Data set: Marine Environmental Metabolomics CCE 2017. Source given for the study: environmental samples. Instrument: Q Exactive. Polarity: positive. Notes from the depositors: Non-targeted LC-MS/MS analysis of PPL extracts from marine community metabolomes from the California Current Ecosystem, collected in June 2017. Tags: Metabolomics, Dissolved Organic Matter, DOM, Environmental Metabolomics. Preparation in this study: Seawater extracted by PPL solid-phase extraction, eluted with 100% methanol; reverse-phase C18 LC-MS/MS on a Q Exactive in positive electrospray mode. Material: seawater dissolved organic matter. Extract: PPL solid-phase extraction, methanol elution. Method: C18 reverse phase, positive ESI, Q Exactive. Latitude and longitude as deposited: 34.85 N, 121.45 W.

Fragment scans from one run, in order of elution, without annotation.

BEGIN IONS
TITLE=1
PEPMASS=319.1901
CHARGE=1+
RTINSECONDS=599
79.0544 20
93.0700 12
99.0442 19
111.0441 31
119.0857 19
137.0963 13
147.0806 100
165.0912 90
175.0755 17
177.0912 18
193.0861 34
269.1535 19
287.1640 12
319.1891 23
END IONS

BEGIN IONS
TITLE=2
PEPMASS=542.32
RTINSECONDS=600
81.0701 2
86.0966 18
104.1070 100
124.9997 2
146.9818 16
184.0735 29
337.2739 5
439.2831 5
455.2758 2
483.2484 56
524.3171 2
542.3254 20
END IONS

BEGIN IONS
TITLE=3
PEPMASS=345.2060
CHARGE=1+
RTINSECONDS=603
81.0700 26
93.0699 22
95.0855 22
105.0700 18
107.0856 27
119.0855 20
121.1012 22
125.0963 26
135.0804 19
161.0961 17
295.1672 17
313.1792 26
327.1945 28
345.2054 100
END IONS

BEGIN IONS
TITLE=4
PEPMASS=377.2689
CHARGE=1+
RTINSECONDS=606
93.0700 62
95.0856 56
105.0700 59
107.0855 56
109.0650 65
119.0857 60
121.1011 52
131.0856 53
133.1012 57
145.1015 56
147.0808 53
159.1170 51
161.0964 100
285.2198 67
END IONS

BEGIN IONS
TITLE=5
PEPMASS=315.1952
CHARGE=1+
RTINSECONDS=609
81.0700 12
93.0699 12
105.0700 12
107.0856 11
119.0856 14
131.0857 12
145.1014 10
187.1119 74
199.1118 13
213.1282 12
229.1953 45
269.1919 10
297.1847 39
315.1947 100
END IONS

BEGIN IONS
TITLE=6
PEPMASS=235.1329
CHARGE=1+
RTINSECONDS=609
95.0856 8
105.0701 8
119.0856 11
121.1014 10
133.0650 9
133.1010 8
147.1172 9
161.0965 8
161.1328 13
175.0755 14
175.1123 12
175.1481 12
217.1227 100
235.1332 53
END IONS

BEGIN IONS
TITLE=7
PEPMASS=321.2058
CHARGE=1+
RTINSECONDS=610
81.0699 11
95.0857 14
119.0857 13
121.1014 11
133.1012 13
145.1012 12
187.1121 11
191.1431 13
219.1383 25
229.1589 11
261.1478 12
271.1701 12
289.1800 38
321.2051 100
END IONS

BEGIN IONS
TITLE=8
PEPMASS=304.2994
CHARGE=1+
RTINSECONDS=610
91.0543 44
212.2375 25
304.2996 100
END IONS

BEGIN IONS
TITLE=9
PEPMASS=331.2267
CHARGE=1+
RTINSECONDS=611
81.0701 100
91.0543 64
93.0700 65
95.0857 62
97.0648 63
117.0699 67
119.0856 63
131.0856 71
143.0857 61
145.1012 75
169.1015 71
271.1696 78
299.1981 74
331.2269 89
END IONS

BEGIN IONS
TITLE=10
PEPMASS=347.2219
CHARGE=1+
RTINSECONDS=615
81.0701 37
99.0441 43
105.0699 34
107.0857 37
119.0857 46
121.1012 34
131.0858 43
133.1011 34
145.1010 35
157.1012 36
287.2006 34
297.1846 51
315.1953 50
347.2214 100
END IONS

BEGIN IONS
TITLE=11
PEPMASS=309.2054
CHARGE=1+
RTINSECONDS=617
85.0286 96
87.0442 15
115.0391 96
133.1013 8
137.0599 5
161.0963 11
165.0548 11
175.1119 36
193.1225 17
203.1067 12
221.1175 100
253.1434 20
277.1796 5
309.2061 13
END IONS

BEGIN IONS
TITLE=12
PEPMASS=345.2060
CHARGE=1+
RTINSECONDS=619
81.0701 41
105.0700 26
131.0857 27
147.0806 27
169.1012 29
183.1168 32
187.1117 36
211.1118 30
215.1073 28
229.1228 29
271.1692 30
295.1684 31
313.1794 54
345.2052 100
END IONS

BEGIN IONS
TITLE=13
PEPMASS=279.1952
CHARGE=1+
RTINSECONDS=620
119.0856 3
131.0856 4
133.1013 2
145.1013 22
159.1170 20
163.1119 3
173.1327 2
191.1067 14
201.1639 23
205.1225 8
219.1746 6
247.1694 100
279.1962 5
END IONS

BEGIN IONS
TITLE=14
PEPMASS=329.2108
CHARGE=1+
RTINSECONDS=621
79.0545 38
81.0701 62
91.0543 46
93.0700 41
95.0857 31
105.0699 32
107.0857 40
119.0856 43
121.1012 38
131.0857 58
149.0965 36
161.0964 39
297.1845 40
329.2108 100
END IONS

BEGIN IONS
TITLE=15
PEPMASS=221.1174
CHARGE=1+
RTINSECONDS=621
105.0699 2
133.1012 4
137.0598 11
161.0963 100
165.0548 65
175.1119 23
179.1068 58
193.1225 3
203.1067 20
221.1174 62
END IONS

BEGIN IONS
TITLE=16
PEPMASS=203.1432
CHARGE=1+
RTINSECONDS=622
119.0855 2
143.0854 1
145.1011 1
155.0852 1
156.0933 1
157.1013 5
159.1169 1
161.0962 3
161.1325 2
170.1090 11
185.1325 30
203.1431 100
END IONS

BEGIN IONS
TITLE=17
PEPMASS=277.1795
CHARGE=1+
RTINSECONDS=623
95.0856 8
105.0700 7
111.0441 8
119.0857 9
129.0550 9
161.0962 100
165.0549 25
175.1118 26
179.1069 16
199.1480 10
203.1068 69
219.1385 10
221.1175 55
277.1795 14
END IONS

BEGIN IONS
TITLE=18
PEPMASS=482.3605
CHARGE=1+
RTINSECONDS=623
86.0966 10
104.1071 100
124.9999 6
184.0736 15
482.3608 23
END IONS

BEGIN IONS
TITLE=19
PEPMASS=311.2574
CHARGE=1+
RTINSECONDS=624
79.0545 5
81.0701 12
83.0857 46
85.1013 6
93.0700 8
95.0856 9
97.0650 6
97.1013 42
107.0856 7
109.1012 5
111.1170 13
121.1012 10
135.1169 7
311.2577 100
END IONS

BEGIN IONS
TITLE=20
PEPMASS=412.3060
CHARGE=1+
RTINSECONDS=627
79.0545 27
91.0544 56
93.0700 31
105.0701 27
117.0701 61
119.0857 35
131.0857 39
133.1014 61
145.1013 27
157.1015 33
159.1172 31
161.0964 100
183.1173 40
201.1277 38
END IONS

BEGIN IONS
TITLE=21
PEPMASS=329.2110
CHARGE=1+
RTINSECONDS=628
79.0545 27
81.0701 37
91.0545 28
93.0701 28
105.0701 42
107.0857 30
119.0857 28
121.1012 30
131.0858 45
143.0857 27
147.0808 29
149.0965 31
297.1851 46
329.2110 100
END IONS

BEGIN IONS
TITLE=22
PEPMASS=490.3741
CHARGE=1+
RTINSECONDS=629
86.0966 4
104.1071 100
106.0500 3
116.0344 3
132.1021 21
176.0557 3
490.3745 100
END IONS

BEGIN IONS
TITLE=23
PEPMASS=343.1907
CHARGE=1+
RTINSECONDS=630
81.0701 3
95.0858 2
101.0599 16
105.0336 2
129.0548 90
133.1017 3
135.0802 3
163.0756 4
241.1227 96
283.1696 2
311.1640 100
343.1893 8
END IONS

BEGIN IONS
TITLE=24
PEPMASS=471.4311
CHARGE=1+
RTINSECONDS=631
81.0701 9
84.0810 4
95.0856 6
109.1014 5
112.9999 4
114.0915 48
121.1013 4
131.1181 47
135.1169 4
143.1181 6
199.1806 6
335.3056 5
403.3689 21
471.4314 100
END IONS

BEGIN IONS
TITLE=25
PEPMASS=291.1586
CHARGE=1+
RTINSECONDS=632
91.0543 11
95.0859 16
105.0701 14
119.0857 12
121.1016 12
131.0858 11
133.1015 12
147.1172 12
149.0961 10
171.1173 15
231.1387 13
249.1853 11
273.1858 16
291.1592 100
END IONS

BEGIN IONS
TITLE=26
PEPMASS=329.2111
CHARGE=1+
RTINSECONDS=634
79.0545 14
81.0702 13
91.0544 12
93.0700 17
107.0857 17
117.0548 100
121.1014 15
131.0858 19
145.1015 12
149.0964 41
161.0962 18
213.1277 19
297.1839 20
329.2114 27
END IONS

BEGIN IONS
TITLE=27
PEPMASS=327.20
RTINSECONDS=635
79.0546 61
81.0702 92
91.0544 83
93.0701 74
95.0160 86
95.0857 63
105.0700 100
109.0649 65
119.0857 90
129.0701 61
155.0858 61
161.0966 65
169.1012 68
295.1675 68
END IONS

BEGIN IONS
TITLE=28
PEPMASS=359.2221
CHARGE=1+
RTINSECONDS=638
81.0701 39
91.0543 27
117.0700 27
135.0807 38
145.1014 39
159.0809 49
171.1171 27
173.0965 33
183.1170 40
211.1123 43
249.1642 27
295.1696 34
327.1958 100
359.2195 65
END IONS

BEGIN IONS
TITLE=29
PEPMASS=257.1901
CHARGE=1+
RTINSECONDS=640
95.0856 19
105.0700 15
123.0805 21
131.0857 48
133.1013 31
135.1169 43
145.1014 34
159.1171 15
161.1327 33
171.1170 16
173.1327 100
201.1275 16
215.1797 26
257.1901 50
END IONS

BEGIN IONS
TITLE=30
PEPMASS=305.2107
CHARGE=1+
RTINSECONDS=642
81.0702 57
91.0544 42
93.0700 41
97.1013 49
105.0700 43
107.0856 53
109.1013 39
119.0857 71
125.0963 63
131.0859 61
145.1013 50
147.0804 43
273.1851 100
305.2105 65
END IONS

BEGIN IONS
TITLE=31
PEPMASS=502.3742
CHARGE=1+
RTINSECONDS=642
85.1014 26
89.0598 100
121.0649 56
133.0861 69
147.0806 12
165.0913 41
177.1127 18
209.1172 17
247.2059 26
291.2318 39
313.2733 25
359.2071 52
485.3482 33
502.3730 13
END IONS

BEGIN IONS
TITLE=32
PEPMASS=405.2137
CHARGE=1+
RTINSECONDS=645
79.0545 43
81.0701 28
91.0543 48
93.0700 34
95.0492 7
95.0856 20
105.0700 19
107.0856 12
117.0700 13
119.0857 17
131.0857 14
133.1012 10
145.1013 9
405.2137 100
END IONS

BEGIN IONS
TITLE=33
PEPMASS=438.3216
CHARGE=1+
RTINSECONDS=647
81.0701 23
95.0856 29
107.0856 23
121.1013 26
135.1169 23
161.1327 29
283.2418 25
318.2789 32
343.2636 33
361.2749 27
378.3005 32
402.3013 48
420.3112 100
438.3226 54
END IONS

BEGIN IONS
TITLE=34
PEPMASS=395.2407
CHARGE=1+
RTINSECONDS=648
81.0701 9
93.0700 9
95.0856 10
105.0700 7
107.0856 9
109.1013 8
121.1011 10
131.0856 8
133.1014 9
145.1012 7
159.1172 6
171.1173 8
345.2439 7
395.2387 100
END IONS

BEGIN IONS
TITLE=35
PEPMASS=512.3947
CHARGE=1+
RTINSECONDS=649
107.0856 13
125.0962 14
128.1435 20
142.1592 30
154.1228 21
169.1225 10
170.1178 100
186.1490 59
202.1440 30
203.1281 11
279.2319 32
311.2588 13
370.2600 14
512.3946 20
END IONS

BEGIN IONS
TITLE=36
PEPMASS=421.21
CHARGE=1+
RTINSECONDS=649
93.0701 4
95.0861 3
107.0857 5
109.1014 4
207.0999 3
247.1307 26
353.2092 5
385.2356 100
421.2071 28
END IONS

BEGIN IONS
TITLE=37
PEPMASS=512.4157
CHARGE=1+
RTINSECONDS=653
85.1013 19
87.0441 3
89.0598 100
97.1014 5
117.0909 6
133.0860 59
156.1749 6
170.1174 17
177.1125 20
257.2479 9
301.2733 6
327.2019 11
447.3484 8
495.3906 19
END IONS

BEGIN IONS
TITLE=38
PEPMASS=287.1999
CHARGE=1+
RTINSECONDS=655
95.0491 4
95.0856 8
107.0856 6
121.1013 5
123.0805 17
135.0806 9
135.1168 8
145.1010 4
157.1013 3
163.1118 7
181.1225 12
191.1432 44
205.1588 4
287.2003 100
END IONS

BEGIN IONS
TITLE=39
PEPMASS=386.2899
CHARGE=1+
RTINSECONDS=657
81.0702 9
83.0857 9
84.0445 23
95.0856 14
98.0600 24
109.1014 10
116.0708 56
144.0657 100
158.0817 25
159.0654 9
176.0920 65
319.2992 9
336.3246 9
386.2943 38
END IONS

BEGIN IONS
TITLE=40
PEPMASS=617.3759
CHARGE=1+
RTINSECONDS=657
107.0829 10
119.0827 13
121.0984 10
145.0982 10
157.0981 14
165.0878 15
171.1135 11
173.1292 10
203.1397 17
221.1505 21
489.3362 10
525.3133 100
581.4045 10
617.3774 57
END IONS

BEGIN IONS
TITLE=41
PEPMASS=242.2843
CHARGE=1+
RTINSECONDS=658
85.1014 14
224.8488 1
242.2846 100
END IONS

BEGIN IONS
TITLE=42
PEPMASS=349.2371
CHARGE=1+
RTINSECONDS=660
93.0700 3
107.0855 4
135.1168 12
149.0962 4
153.1275 7
163.0754 25
163.1118 3
165.0912 5
175.1118 5
231.1592 9
261.1848 100
289.2157 4
317.2109 26
349.2384 7
END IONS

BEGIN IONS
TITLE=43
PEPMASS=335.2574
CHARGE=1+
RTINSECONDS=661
81.0701 3
107.0856 6
121.1011 5
133.1014 4
135.1168 6
147.1170 7
149.0961 5
151.1118 4
163.1119 11
175.1483 5
191.1437 3
275.2367 16
303.2313 100
335.2589 7
END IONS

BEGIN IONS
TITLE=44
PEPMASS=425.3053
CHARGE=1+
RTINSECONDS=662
133.1016 1
159.1169 3
197.0960 2
219.1745 3
253.1584 1
257.1176 1
295.1700 1
309.2207 2
313.1788 3
351.2316 3
365.2842 11
369.2425 3
407.2943 4
425.3057 100
END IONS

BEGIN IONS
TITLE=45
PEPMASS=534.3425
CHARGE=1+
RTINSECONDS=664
107.0857 4
109.1014 4
119.0853 5
133.1012 4
181.0496 6
191.1067 5
209.1176 82
237.1122 100
293.1755 22
399.2545 4
435.2283 4
453.2392 4
461.2516 22
517.3160 27
END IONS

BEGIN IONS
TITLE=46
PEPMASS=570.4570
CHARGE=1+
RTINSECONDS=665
83.0855 3
85.1013 12
89.0598 100
95.0851 3
97.1014 3
117.0905 4
133.0860 53
177.1122 20
227.2001 3
271.2628 3
327.2009 3
371.2277 4
447.3447 4
553.4286 12
END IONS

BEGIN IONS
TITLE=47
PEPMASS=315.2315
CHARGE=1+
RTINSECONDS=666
81.0701 21
91.0543 24
93.0700 16
95.0855 16
105.0697 18
117.0701 48
131.0857 33
145.1013 34
159.1166 23
173.1328 24
241.1947 16
265.1959 21
283.2042 30
315.2305 100
END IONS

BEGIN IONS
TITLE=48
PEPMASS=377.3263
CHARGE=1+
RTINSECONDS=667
85.1013 18
89.0598 100
97.1019 3
107.0707 4
115.0058 3
119.0855 3
133.0862 53
151.0965 4
177.1119 6
195.1230 26
377.3299 4
END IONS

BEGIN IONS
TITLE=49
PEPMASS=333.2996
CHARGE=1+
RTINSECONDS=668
85.1014 30
89.0598 100
97.1012 2
99.1171 2
107.0705 7
107.0858 3
117.0910 2
130.0869 2
133.0861 18
151.0968 32
159.1176 2
297.1824 2
301.2152 3
END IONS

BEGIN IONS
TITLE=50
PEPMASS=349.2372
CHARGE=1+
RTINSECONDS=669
93.0700 8
107.0856 11
135.1169 27
149.0963 8
153.1277 18
163.0755 58
163.1118 7
175.1119 12
191.1065 8
231.1593 27
261.1848 100
289.2157 9
317.2110 67
349.2382 14
END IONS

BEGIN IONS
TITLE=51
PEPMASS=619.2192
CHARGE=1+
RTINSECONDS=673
443.2224 16
457.2027 13
471.2218 18
472.2260 88
486.2077 5
487.2144 23
488.2198 23
497.1974 25
498.2054 14
515.2086 12
527.3105 21
532.2105 73
559.1981 13
619.2202 100
END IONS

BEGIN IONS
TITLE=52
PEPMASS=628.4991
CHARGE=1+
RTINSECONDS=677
83.0858 2
85.1014 17
87.0445 6
89.0598 100
97.1014 6
107.0704 2
111.1170 5
117.0914 6
133.0861 56
177.1124 18
221.1374 5
285.2786 7
415.2535 3
611.4717 7
END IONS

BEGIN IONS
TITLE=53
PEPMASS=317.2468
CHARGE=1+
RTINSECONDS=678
81.0700 19
93.0699 12
95.0856 13
107.0855 12
119.0856 12
121.1013 16
133.1013 17
135.1170 14
147.1169 12
161.1327 17
175.1482 14
267.2105 18
285.2212 27
317.2474 100
END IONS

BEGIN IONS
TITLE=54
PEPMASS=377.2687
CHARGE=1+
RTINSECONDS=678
121.1014 3
137.0961 2
149.0964 3
156.1381 7
163.0752 11
165.0908 3
175.1111 2
259.1899 7
289.2161 100
345.2441 12
369.4128 2
377.2674 4
END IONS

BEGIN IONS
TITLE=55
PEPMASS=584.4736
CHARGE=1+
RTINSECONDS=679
83.0858 5
85.1013 20
87.0440 3
89.0598 100
117.0910 10
133.0863 62
177.1119 25
221.1381 3
241.2515 3
285.2772 5
329.3067 3
371.2272 5
567.4467 14
584.4741 4
END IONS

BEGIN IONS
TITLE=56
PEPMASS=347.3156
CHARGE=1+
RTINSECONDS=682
85.1013 14
89.0598 100
107.0704 8
133.0861 17
151.0967 26
END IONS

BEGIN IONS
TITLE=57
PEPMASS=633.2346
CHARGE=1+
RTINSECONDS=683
442.2163 9
443.2238 9
470.2102 6
483.1815 11
486.2055 12
487.2129 20
497.1978 45
498.2058 28
500.2220 6
501.2288 27
502.2367 17
514.2003 5
546.2267 100
633.2355 91
END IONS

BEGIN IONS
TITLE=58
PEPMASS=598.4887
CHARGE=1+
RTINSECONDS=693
83.0860 3
85.1013 17
87.0441 2
89.0598 100
97.1014 3
117.0914 6
133.0859 54
177.1126 21
299.2954 5
371.2276 7
447.3464 2
581.4601 9
END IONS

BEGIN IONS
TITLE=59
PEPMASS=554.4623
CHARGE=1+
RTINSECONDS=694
85.1013 19
87.0443 4
89.0598 100
97.1014 7
99.1170 2
107.0704 4
111.1170 5
117.0914 6
133.0860 58
177.1124 17
299.2940 8
327.2013 14
447.3474 6
537.4369 17
END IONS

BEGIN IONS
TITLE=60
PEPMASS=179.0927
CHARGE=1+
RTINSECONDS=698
95.0604 23
96.0559 4
110.0712 4
120.0558 6
137.0823 100
138.0662 3
161.0831 3
179.0929 20
END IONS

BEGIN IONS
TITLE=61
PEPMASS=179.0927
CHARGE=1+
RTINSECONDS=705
95.0605 20
96.0556 4
110.0713 3
120.0558 6
137.0823 100
138.0662 2
161.0820 3
179.0930 20
END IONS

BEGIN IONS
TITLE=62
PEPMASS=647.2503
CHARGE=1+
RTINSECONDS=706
485.2000 8
495.1837 3
496.1926 10
497.1993 27
500.2203 25
501.2286 47
513.1935 4
528.2159 13
529.2269 13
555.2042 12
560.2425 100
587.2293 10
615.2197 5
647.2507 85
END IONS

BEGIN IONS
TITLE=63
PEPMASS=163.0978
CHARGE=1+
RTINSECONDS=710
79.0293 5
81.0449 37
82.0528 34
95.0606 10
97.0760 6
98.0714 7
122.0714 100
123.0792 30
136.0871 31
140.0821 28
163.0980 86
END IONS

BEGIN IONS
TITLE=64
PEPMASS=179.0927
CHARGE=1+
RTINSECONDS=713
95.0604 23
96.0555 4
110.0711 3
120.0556 5
137.0823 100
138.0662 3
161.0820 4
179.0931 20
END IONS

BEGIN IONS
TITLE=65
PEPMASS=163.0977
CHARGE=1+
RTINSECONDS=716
79.0293 4
81.0449 38
82.0527 36
95.0605 11
97.0760 6
98.0714 5
120.0560 3
122.0714 100
123.0792 28
136.0871 31
140.0819 22
163.0980 78
END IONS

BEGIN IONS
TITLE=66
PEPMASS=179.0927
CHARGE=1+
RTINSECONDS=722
95.0604 18
96.0557 3
110.0713 3
120.0558 5
137.0823 100
138.0663 3
161.0824 3
179.0930 18
END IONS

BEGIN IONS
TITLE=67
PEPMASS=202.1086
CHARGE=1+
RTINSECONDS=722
79.0292 3
93.0447 5
95.0605 2
119.0602 2
120.0557 13
121.0635 4
134.0714 3
161.0823 100
179.0929 16
202.1085 16
END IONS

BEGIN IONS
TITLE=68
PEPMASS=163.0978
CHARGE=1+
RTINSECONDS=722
79.0293 5
81.0449 33
82.0527 38
95.0604 10
97.0763 6
98.0714 7
120.0556 4
121.0760 3
122.0714 100
123.0791 34
136.0871 35
140.0819 30
163.0980 84
END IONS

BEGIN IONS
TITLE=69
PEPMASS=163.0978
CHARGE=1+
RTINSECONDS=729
79.0294 5
81.0450 41
82.0528 39
95.0605 11
97.0761 7
98.0716 7
120.0553 4
122.0714 100
123.0792 37
136.0871 38
140.0819 29
163.0980 91
END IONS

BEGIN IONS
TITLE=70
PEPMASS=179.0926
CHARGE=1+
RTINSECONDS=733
95.0605 20
96.0558 3
110.0713 3
120.0558 5
137.0824 100
138.0662 3
161.0822 3
179.0931 19
END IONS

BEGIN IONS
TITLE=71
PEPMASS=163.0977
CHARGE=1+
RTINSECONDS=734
79.0293 4
81.0450 38
82.0528 35
95.0605 10
97.0761 5
98.0715 7
120.0559 3
121.0759 3
122.0714 100
123.0792 31
136.0871 41
140.0820 29
163.0981 84
END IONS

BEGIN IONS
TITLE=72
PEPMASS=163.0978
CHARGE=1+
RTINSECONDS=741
79.0293 5
81.0449 33
82.0527 36
95.0605 11
97.0761 5
98.0715 7
120.0557 3
122.0715 100
123.0792 34
136.0871 39
140.0820 33
163.0980 88
END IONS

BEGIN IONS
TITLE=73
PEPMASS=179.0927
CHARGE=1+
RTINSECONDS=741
95.0605 20
96.0559 4
110.0716 4
120.0556 6
137.0824 100
161.0826 3
179.0930 21
END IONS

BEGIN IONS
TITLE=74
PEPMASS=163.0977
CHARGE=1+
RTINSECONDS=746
79.0292 5
81.0449 37
82.0528 32
95.0604 9
97.0758 5
98.0716 5
120.0558 3
121.0761 3
122.0714 100
123.0792 27
136.0870 37
140.0820 26
163.0980 86
END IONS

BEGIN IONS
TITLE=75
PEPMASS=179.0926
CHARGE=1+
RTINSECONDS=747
95.0604 21
96.0557 4
110.0715 4
120.0557 7
122.0714 2
137.0823 100
138.0661 3
161.0825 3
179.0930 21
END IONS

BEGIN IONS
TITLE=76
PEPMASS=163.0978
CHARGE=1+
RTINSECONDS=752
79.0293 4
81.0449 36
82.0527 37
95.0603 10
97.0760 7
98.0714 7
120.0555 3
121.0762 3
122.0714 100
123.0791 34
136.0871 37
140.0819 29
163.0980 87
END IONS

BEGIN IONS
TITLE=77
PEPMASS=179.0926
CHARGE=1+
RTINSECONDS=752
95.0605 23
96.0556 5
110.0714 4
120.0558 6
122.0712 2
137.0823 100
138.0663 2
161.0823 3
179.0931 18
END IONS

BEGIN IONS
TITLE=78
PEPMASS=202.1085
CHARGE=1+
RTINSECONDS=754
79.0293 4
93.0447 6
119.0604 3
120.0557 16
121.0636 4
134.0716 3
161.0824 100
179.0929 16
202.1087 17
END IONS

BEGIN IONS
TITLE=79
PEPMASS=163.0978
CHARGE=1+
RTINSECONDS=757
79.0295 3
81.0449 35
82.0527 35
95.0605 11
97.0760 6
98.0713 6
99.0554 2
120.0557 4
121.0761 3
122.0714 100
123.0791 28
136.0870 40
140.0819 27
163.0980 84
END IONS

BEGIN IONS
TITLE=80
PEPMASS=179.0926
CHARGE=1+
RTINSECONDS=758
95.0604 21
96.0556 4
110.0715 3
120.0557 5
137.0823 100
138.0663 3
161.0825 3
179.0930 17
END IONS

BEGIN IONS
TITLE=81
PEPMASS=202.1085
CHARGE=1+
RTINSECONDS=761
79.0293 4
93.0448 6
120.0557 16
121.0633 3
134.0714 5
161.0823 100
179.0928 15
202.1086 15
END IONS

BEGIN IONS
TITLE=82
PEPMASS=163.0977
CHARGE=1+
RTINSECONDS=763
81.0449 38
82.0527 37
95.0603 13
97.0762 7
98.0712 8
120.0559 2
122.0714 100
123.0791 32
136.0869 35
140.0819 34
163.0979 93
END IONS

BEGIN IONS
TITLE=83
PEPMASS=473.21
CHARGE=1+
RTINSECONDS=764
79.9197 2
142.9387 59
437.2310 100
473.2066 6
END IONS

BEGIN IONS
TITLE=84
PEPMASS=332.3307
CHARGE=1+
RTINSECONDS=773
91.0543 44
240.2688 27
266.8536 1
332.3312 100
END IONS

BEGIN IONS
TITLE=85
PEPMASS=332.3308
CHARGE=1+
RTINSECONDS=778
91.0543 43
240.2687 24
332.3313 100
END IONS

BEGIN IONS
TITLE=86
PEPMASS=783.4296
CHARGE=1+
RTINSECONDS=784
198.9643 1
270.9859 11
273.1800 6
286.9797 2
288.9960 3
329.0279 15
453.2827 2
555.2216 58
783.4310 100
END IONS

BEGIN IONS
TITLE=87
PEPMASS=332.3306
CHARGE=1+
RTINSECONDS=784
91.0543 40
240.2687 23
332.3312 100
END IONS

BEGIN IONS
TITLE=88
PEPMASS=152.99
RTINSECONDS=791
88.0044 8
88.9525 35
89.0021 53
98.0074 40
100.0143 10
101.0113 6
106.9630 15
111.9684 100
112.0180 16
113.9637 6
117.9596 15
129.9790 68
135.9702 12
140.9756 7
END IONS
